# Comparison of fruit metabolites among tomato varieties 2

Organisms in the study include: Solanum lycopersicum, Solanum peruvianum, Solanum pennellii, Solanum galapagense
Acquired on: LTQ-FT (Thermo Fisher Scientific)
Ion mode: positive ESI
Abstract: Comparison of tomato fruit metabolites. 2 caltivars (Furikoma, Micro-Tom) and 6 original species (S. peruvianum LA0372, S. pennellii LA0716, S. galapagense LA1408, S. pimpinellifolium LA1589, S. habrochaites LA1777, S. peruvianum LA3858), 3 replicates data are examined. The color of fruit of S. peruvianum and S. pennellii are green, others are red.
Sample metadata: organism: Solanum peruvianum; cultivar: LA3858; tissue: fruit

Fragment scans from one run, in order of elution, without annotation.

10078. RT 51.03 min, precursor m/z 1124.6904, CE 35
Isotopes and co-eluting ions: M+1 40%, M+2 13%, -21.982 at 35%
{"peakList": [[864.405,2],[994.538,2],[995.616,7],[1038.536,4],[1065.790,33],[1066.657,100],[1067.663,3],[1096.712,4],[1105.832,6],[1106.666,25]]}

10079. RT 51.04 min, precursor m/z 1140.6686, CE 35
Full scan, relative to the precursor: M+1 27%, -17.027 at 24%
{"peakList": [[1011.606,5],[1054.534,3],[1081.830,26],[1082.625,100],[1112.430,4],[1122.472,48]]}

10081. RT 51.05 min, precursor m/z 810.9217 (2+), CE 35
{"peakList": [[308.501,2],[665.995,10],[666.982,2],[680.073,53],[680.935,3],[722.640,15],[727.651,4],[728.520,2],[736.581,100],[737.452,9],[787.895,8],[788.635,10],[792.964,5],[793.736,6],[994.471,3],[995.550,2],[1065.550,7],[1066.411,3],[1164.528,18],[1165.580,12],[1221.519,7],[1222.539,4]]}

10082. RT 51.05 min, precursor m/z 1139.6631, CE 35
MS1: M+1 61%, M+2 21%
{"peakList": [[1010.599,5],[1053.569,3],[1081.542,100],[1082.525,3],[1111.564,3],[1121.614,41]]}

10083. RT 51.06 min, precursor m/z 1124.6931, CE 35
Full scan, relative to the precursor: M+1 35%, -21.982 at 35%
{"peakList": [[864.529,2],[994.532,3],[995.523,7],[1038.688,3],[1065.731,43],[1066.618,100],[1067.588,3],[1096.676,4],[1105.774,11],[1106.615,23]]}

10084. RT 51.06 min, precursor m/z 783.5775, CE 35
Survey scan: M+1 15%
{"peakList": [[282.154,17],[308.032,31],[407.216,13],[409.415,22],[424.854,20],[452.074,14],[461.312,17],[499.083,17],[501.758,40],[502.537,96],[503.440,45],[504.660,23],[519.439,20],[520.534,49],[529.410,21],[553.894,100],[609.308,16],[681.938,29],[724.141,12],[740.688,20],[763.311,41],[764.224,19]]}

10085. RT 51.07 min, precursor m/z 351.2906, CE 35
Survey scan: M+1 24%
{"peakList": [[235.272,3],[333.226,100]]}

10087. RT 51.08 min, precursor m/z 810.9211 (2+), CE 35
{"peakList": [[308.183,5],[665.808,14],[666.478,11],[679.730,45],[680.449,46],[722.377,13],[723.150,8],[727.743,10],[736.280,100],[736.948,98],[787.839,23],[788.600,19],[793.168,11],[793.982,8],[801.714,7],[994.459,6],[1065.466,12],[1066.537,7],[1164.516,31],[1165.577,13],[1221.432,15],[1222.507,9]]}

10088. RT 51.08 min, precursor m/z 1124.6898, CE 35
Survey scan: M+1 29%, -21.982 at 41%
{"peakList": [[994.633,3],[995.589,7],[1038.616,5],[1065.550,40],[1066.591,100],[1067.636,4],[1096.510,4],[1105.624,9],[1106.610,27]]}

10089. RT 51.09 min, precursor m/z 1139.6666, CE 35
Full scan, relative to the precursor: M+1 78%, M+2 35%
{"peakList": [[1010.577,3],[1053.508,3],[1081.566,100],[1082.523,3],[1111.581,3],[1121.588,40]]}

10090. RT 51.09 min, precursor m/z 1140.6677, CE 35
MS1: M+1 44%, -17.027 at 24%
{"peakList": [[1011.624,4],[1054.670,3],[1081.799,27],[1082.629,100],[1112.575,3],[1121.966,10],[1122.592,37]]}

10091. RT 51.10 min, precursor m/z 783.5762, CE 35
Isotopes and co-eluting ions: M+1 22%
{"peakList": [[408.388,22],[478.207,31],[491.228,27],[499.572,19],[502.311,100],[503.390,58],[520.190,18],[521.381,38],[549.616,16],[553.134,15],[595.586,17],[621.802,16],[654.893,17],[669.889,24],[710.614,12],[724.378,22],[736.059,22],[747.470,22],[753.567,16],[760.140,23],[763.738,37],[766.826,26]]}

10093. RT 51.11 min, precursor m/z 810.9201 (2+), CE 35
{"peakList": [[308.314,2],[439.141,3],[665.842,9],[666.596,6],[671.172,2],[679.794,28],[680.465,26],[722.373,9],[723.142,5],[727.662,4],[736.552,100],[737.385,12],[788.096,18],[793.108,9],[801.543,3],[994.825,3],[1065.449,8],[1066.525,5],[1164.528,16],[1165.564,10],[1221.503,6],[1222.512,3]]}

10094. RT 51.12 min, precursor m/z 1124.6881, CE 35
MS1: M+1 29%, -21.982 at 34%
{"peakList": [[864.599,2],[994.561,5],[995.629,7],[1037.555,2],[1038.624,4],[1065.535,60],[1066.581,100],[1067.540,3],[1095.555,2],[1096.613,4],[1105.617,13],[1106.626,25]]}

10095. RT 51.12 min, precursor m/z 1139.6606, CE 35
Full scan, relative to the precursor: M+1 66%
{"peakList": [[1010.445,4],[1053.572,2],[1081.531,100],[1082.583,3],[1111.537,3],[1121.552,40]]}

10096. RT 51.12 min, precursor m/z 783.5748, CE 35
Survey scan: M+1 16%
{"peakList": [[342.315,29],[399.162,26],[407.454,26],[408.402,25],[501.380,37],[502.221,100],[503.366,86],[516.051,26],[520.502,80],[537.488,53],[553.673,46],[559.259,28],[570.114,40],[599.909,29],[600.551,46],[671.340,26],[701.511,22],[723.708,31],[725.634,35],[735.679,20],[763.447,36],[765.436,28]]}

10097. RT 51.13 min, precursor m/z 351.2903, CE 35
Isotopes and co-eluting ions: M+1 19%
{"peakList": [[333.250,100]]}

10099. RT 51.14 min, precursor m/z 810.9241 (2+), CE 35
{"peakList": [[439.167,2],[665.845,8],[666.548,6],[679.811,25],[680.509,27],[722.390,7],[723.053,7],[728.061,3],[736.531,100],[737.486,6],[788.046,18],[788.879,3],[793.066,5],[793.892,3],[801.615,3],[994.460,4],[1065.400,8],[1066.509,5],[1164.442,17],[1165.477,9],[1221.490,6],[1222.426,5]]}

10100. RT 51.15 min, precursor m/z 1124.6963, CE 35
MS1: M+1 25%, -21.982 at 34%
{"peakList": [[864.505,3],[994.551,3],[995.554,7],[1038.645,4],[1065.720,46],[1066.627,100],[1067.506,4],[1096.539,4],[1105.750,11],[1106.613,23]]}

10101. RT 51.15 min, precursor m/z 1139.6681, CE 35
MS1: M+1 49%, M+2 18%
{"peakList": [[1010.533,5],[1053.539,3],[1081.540,100],[1082.521,3],[1111.604,3],[1121.561,41]]}

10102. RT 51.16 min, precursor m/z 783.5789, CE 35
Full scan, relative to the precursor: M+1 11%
{"peakList": [[407.169,42],[478.556,23],[491.493,15],[502.032,66],[503.550,100],[520.277,35],[533.698,24],[554.099,58],[578.364,20],[588.561,25],[600.557,15],[607.176,16],[642.683,54],[655.105,18],[670.333,21],[673.566,18],[724.265,17],[741.158,14],[751.971,28],[755.730,17],[763.822,32],[765.161,24]]}

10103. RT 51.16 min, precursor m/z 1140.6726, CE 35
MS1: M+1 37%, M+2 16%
{"peakList": [[1011.634,3],[1054.621,3],[1081.557,24],[1082.563,100],[1083.544,2],[1112.453,3],[1121.730,10],[1122.561,37]]}

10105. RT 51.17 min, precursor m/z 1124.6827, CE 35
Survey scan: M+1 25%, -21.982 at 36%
{"peakList": [[994.600,3],[995.563,6],[1038.605,4],[1065.590,35],[1066.606,100],[1067.697,3],[1096.654,4],[1105.798,9],[1106.625,22]]}

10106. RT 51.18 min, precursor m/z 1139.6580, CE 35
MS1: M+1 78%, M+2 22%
{"peakList": [[1010.573,5],[1053.540,3],[1081.536,100],[1082.562,4],[1111.749,2],[1121.582,36]]}

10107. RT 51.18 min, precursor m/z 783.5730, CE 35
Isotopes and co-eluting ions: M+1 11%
{"peakList": [[308.120,34],[309.946,38],[389.337,16],[473.498,36],[499.494,30],[501.412,56],[502.182,52],[503.516,91],[520.778,42],[521.501,41],[579.920,39],[597.562,24],[599.221,19],[600.430,100],[627.651,41],[633.186,19],[643.145,19],[708.503,70],[724.230,40],[759.217,17],[763.465,19],[765.426,21]]}

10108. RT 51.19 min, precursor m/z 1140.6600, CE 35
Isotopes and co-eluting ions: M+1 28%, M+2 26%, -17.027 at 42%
{"peakList": [[1011.654,3],[1054.553,4],[1081.548,53],[1082.569,100],[1111.521,2],[1112.695,3],[1121.735,22],[1122.623,37]]}

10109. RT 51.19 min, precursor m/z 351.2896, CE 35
{"peakList": [[227.215,2],[333.268,100]]}

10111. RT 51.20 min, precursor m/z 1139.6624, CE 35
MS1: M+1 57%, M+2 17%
{"peakList": [[1010.597,4],[1081.552,100],[1082.602,4],[1111.556,2],[1121.597,36]]}

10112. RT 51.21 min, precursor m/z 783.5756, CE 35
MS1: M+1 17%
{"peakList": [[394.284,30],[443.140,14],[473.183,13],[491.429,52],[497.427,12],[502.320,100],[503.514,18],[504.476,13],[521.279,17],[533.444,25],[543.365,19],[553.702,89],[556.388,26],[609.654,56],[643.106,19],[669.530,10],[685.502,20],[723.427,64],[724.340,39],[750.864,13],[763.330,21],[765.754,33]]}

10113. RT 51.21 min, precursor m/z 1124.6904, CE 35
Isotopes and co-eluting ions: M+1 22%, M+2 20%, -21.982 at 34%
{"peakList": [[995.429,7],[1038.562,3],[1066.527,100],[1067.702,3],[1096.640,3],[1106.642,23]]}

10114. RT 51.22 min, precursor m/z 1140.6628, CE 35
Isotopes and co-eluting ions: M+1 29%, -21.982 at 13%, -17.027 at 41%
{"peakList": [[1010.517,4],[1011.540,4],[1053.556,2],[1054.526,3],[1081.599,86],[1082.575,100],[1111.630,3],[1112.673,3],[1121.623,29],[1122.595,42]]}

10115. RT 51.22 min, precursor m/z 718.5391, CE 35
{"peakList": [[577.475,100]]}

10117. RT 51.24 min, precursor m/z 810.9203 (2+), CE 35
{"peakList": [[308.256,3],[666.013,11],[680.052,46],[680.937,4],[722.621,11],[727.651,6],[736.560,100],[737.464,11],[787.985,14],[788.903,6],[793.023,6],[801.743,4],[994.535,3],[1065.469,10],[1066.550,4],[1164.468,16],[1165.516,8],[1221.469,6],[1222.542,5]]}

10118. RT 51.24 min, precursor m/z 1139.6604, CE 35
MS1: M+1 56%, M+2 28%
{"peakList": [[1010.611,4],[1053.533,3],[1081.526,100],[1082.612,3],[1111.588,3],[1121.570,37]]}

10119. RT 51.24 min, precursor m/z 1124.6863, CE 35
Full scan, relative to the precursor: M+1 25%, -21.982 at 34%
{"peakList": [[994.501,4],[995.607,7],[1038.624,3],[1065.617,41],[1066.618,100],[1067.534,4],[1096.708,3],[1105.718,11],[1106.639,23]]}

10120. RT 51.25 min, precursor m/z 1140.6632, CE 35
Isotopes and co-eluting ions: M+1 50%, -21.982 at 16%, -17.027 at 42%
{"peakList": [[1010.516,2],[1011.613,4],[1054.608,3],[1081.505,62],[1082.572,100],[1083.557,2],[1112.587,3],[1121.555,23],[1122.574,41]]}

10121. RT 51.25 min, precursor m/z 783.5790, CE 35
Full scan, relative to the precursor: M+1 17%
{"peakList": [[319.205,14],[391.173,17],[502.344,82],[503.277,71],[504.980,14],[520.491,45],[521.436,19],[553.744,100],[560.266,13],[575.978,20],[600.388,27],[649.157,22],[654.857,49],[661.583,15],[698.654,13],[724.373,22],[737.353,13],[742.953,14],[747.299,13],[756.209,13],[763.688,13],[765.945,27]]}

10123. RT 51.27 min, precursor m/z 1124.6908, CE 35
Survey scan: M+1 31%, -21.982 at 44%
{"peakList": [[864.546,2],[995.554,6],[1038.560,3],[1062.561,2],[1066.527,100],[1067.688,3],[1096.468,4],[1106.537,24]]}

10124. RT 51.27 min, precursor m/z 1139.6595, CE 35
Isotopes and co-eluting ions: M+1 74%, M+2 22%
{"peakList": [[1010.517,5],[1053.582,3],[1081.583,100],[1082.711,3],[1111.550,3],[1121.568,39]]}

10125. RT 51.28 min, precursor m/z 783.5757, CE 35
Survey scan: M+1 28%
{"peakList": [[282.185,34],[309.878,34],[397.177,34],[491.256,83],[499.495,100],[502.330,90],[503.387,43],[520.519,79],[541.037,35],[553.382,69],[560.079,55],[561.987,45],[598.314,30],[609.158,32],[627.586,40],[655.393,44],[695.002,38],[695.874,58],[708.485,30],[723.559,48],[724.256,61],[764.994,34]]}

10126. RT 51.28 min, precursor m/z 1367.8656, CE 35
{"peakList": [[1286.992,100]]}

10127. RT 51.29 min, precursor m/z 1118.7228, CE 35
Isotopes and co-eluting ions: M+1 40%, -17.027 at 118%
{"peakList": [[510.065,21],[710.380,37],[794.666,100],[805.235,18],[823.305,17],[833.762,10],[893.564,14],[917.689,23],[962.372,32],[1008.499,12],[1010.913,54],[1034.787,27],[1059.141,45],[1075.313,27],[1090.375,20],[1091.359,12],[1095.083,8]]}

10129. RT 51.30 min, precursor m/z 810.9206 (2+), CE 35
{"peakList": [[308.300,3],[421.242,3],[456.279,2],[666.054,12],[680.017,60],[680.960,6],[722.583,14],[727.842,8],[736.549,100],[737.409,12],[788.161,21],[789.082,2],[792.809,4],[793.570,9],[801.518,4],[994.371,4],[1065.382,9],[1066.475,6],[1164.538,19],[1165.542,9],[1221.487,9],[1222.468,4]]}

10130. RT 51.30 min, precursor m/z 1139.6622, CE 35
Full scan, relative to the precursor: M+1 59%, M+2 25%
{"peakList": [[1010.531,4],[1053.524,3],[1081.542,100],[1082.548,4],[1111.444,2],[1121.587,36]]}

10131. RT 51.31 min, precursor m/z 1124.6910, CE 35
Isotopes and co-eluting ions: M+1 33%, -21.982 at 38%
{"peakList": [[864.493,3],[994.511,2],[995.558,7],[1038.591,4],[1065.760,31],[1066.636,100],[1067.660,3],[1096.556,5],[1105.796,5],[1106.582,27]]}

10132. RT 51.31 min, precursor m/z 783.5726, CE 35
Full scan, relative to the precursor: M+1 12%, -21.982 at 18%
{"peakList": [[476.981,10],[478.484,17],[491.358,25],[499.341,9],[502.338,100],[503.281,67],[504.776,15],[520.329,49],[553.725,27],[600.489,8],[651.755,23],[655.198,21],[683.394,13],[700.806,11],[715.348,11],[722.243,11],[723.238,20],[724.311,13],[737.464,9],[755.794,27],[763.749,11],[765.367,15]]}

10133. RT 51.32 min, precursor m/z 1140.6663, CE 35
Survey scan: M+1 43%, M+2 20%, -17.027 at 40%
{"peakList": [[1010.500,3],[1011.571,4],[1053.560,2],[1054.642,3],[1081.547,70],[1082.569,100],[1112.539,3],[1121.564,25],[1122.567,41]]}

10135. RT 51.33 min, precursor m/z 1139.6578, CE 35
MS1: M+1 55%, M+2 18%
{"peakList": [[1010.454,4],[1053.491,3],[1081.570,100],[1082.561,3],[1111.561,3],[1121.572,41]]}

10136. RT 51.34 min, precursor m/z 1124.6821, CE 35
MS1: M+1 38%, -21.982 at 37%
{"peakList": [[994.506,3],[995.545,8],[1038.638,4],[1062.698,2],[1065.872,44],[1066.668,100],[1096.754,3],[1105.586,6],[1106.608,28]]}

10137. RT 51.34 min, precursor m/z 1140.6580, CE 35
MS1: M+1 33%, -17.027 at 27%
{"peakList": [[1010.467,3],[1011.573,4],[1053.556,2],[1054.583,3],[1081.593,84],[1082.592,100],[1083.535,2],[1111.624,3],[1112.620,3],[1121.594,32],[1122.563,41]]}

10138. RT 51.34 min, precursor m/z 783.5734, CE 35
{"peakList": [[397.334,8],[444.328,8],[479.547,9],[502.349,100],[504.434,17],[520.307,47],[521.476,23],[551.406,16],[553.781,52],[600.324,21],[607.355,10],[643.458,29],[644.483,12],[655.050,38],[700.335,12],[711.263,9],[723.350,29],[724.446,11],[752.088,23],[763.379,10],[764.230,17],[765.458,41]]}

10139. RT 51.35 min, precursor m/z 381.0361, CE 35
{"peakList": [[312.133,41],[313.035,100]]}

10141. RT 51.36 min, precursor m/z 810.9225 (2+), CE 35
{"peakList": [[308.221,4],[538.323,4],[666.100,14],[679.803,52],[680.470,44],[722.624,27],[727.703,7],[728.469,5],[736.277,98],[736.981,100],[788.071,35],[793.087,16],[794.001,6],[801.845,4],[994.435,9],[995.526,4],[1065.500,12],[1066.548,4],[1164.550,27],[1165.560,16],[1221.472,13],[1222.705,9]]}

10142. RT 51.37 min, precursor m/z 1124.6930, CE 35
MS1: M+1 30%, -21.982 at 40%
{"peakList": [[864.601,2],[995.058,3],[995.692,5],[1038.678,4],[1065.729,18],[1066.613,100],[1067.610,4],[1096.775,3],[1105.948,6],[1106.628,23]]}

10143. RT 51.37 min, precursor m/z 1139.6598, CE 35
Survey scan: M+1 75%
{"peakList": [[1010.490,4],[1053.478,2],[1081.500,100],[1082.629,3],[1111.554,3],[1121.556,39]]}

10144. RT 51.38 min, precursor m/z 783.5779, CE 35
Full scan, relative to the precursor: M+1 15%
{"peakList": [[281.272,15],[294.976,12],[433.265,12],[478.414,36],[490.495,11],[491.295,11],[502.357,100],[503.202,50],[504.090,19],[520.303,18],[521.344,11],[559.530,20],[643.751,11],[647.341,11],[654.782,26],[680.353,11],[697.076,11],[701.399,14],[723.543,14],[724.327,31],[752.590,26],[765.315,14]]}

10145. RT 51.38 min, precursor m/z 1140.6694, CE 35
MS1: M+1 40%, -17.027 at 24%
{"peakList": [[1011.519,4],[1054.552,3],[1081.571,31],[1082.592,100],[1112.611,3],[1121.699,13],[1122.580,39]]}

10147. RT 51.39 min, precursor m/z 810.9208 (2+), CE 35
{"peakList": [[308.208,3],[439.200,3],[665.771,7],[666.522,5],[679.772,29],[680.452,27],[722.625,12],[727.613,4],[736.519,100],[737.417,10],[787.789,9],[788.597,10],[793.264,7],[801.710,3],[994.391,5],[1065.439,8],[1066.469,3],[1136.497,2],[1164.504,18],[1165.551,9],[1221.494,7],[1222.494,3]]}

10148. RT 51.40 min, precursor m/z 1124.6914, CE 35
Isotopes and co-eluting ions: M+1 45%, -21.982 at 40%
{"peakList": [[864.517,3],[994.575,2],[995.595,7],[1038.653,3],[1065.783,27],[1066.649,100],[1067.622,4],[1096.695,4],[1106.496,31]]}

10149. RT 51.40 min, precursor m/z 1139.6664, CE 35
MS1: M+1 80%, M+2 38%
{"peakList": [[1010.538,4],[1053.637,3],[1081.557,100],[1082.621,4],[1111.609,3],[1121.532,36]]}

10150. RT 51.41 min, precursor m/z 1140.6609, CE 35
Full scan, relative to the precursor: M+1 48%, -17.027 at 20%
{"peakList": [[1011.692,4],[1054.723,2],[1081.681,31],[1082.591,100],[1112.636,3],[1121.736,8],[1122.606,41]]}

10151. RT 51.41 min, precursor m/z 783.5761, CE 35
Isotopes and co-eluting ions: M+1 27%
{"peakList": [[369.430,7],[463.076,8],[502.365,100],[503.510,44],[520.280,10],[521.119,11],[553.603,17],[599.503,13],[600.333,22],[642.283,18],[649.726,7],[656.436,6],[723.222,14],[724.294,36],[727.423,8],[737.184,7],[743.078,11],[745.448,16],[762.880,8],[765.063,7],[766.294,10],[775.069,8]]}

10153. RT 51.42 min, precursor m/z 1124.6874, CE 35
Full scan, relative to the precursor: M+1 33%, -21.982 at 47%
{"peakList": [[864.539,2],[994.543,4],[995.646,7],[1037.720,2],[1038.700,4],[1065.598,55],[1066.588,100],[1067.699,2],[1095.639,2],[1096.666,4],[1105.626,12],[1106.586,24]]}
